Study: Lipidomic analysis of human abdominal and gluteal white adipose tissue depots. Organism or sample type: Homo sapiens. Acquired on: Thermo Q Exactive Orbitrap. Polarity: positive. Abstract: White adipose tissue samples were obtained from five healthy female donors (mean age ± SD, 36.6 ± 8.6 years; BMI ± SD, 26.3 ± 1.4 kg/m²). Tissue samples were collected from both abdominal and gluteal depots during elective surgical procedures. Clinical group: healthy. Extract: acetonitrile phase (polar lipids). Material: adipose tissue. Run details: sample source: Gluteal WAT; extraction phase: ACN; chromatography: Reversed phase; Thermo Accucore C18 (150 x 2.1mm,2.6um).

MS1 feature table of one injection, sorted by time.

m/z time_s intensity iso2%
992.7476 345 2.6e5 -
358.8548 345 1.1e5 -
410.8572 345 9.8e4 -
814.5599 345 9.6e4 -
750.4030 345 8.5e4 -
743.5038 345 8.2e4 -
507.1393 345 8.2e4 -
259.1910 347 4.4e5 -
402.3587 347 4.2e5 -
948.7214 347 2.7e5 -
504.3891 347 2.1e5 -
436.4003 347 1.3e5 -
317.8862 347 1.1e5 -
411.1728 347 7.1e4 -
300.2176 347 7.0e4 -
783.5758 350 1.9e5 -
492.8855 350 1.1e5 -
493.1234 350 1.1e5 -
405.3010 350 1.0e5 -
432.3329 350 8.4e4 -
598.4456 350 6.5e4 -
346.8807 350 6.4e4 -
521.3782 352 5.1e5 -
510.3927 352 4.4e5 -
461.3645 352 4.1e5 -
823.6047 352 3.2e5 -
767.3892 352 3.0e5 -
519.3609 352 2.7e5 -
550.3903 352 2.7e5 -
412.3067 352 2.6e5 -
495.3270 352 2.2e5 -
336.3267 352 1.5e5 -
640.8960 352 1.1e5 -
460.3647 352 1.1e5 -
293.2115 352 1.0e5 -
427.2829 352 9.7e4 -
373.9007 352 8.7e4 -
375.8450 352 6.8e4 -
311.2952 352 6.4e4 -
904.6950 355 2.8e5 -
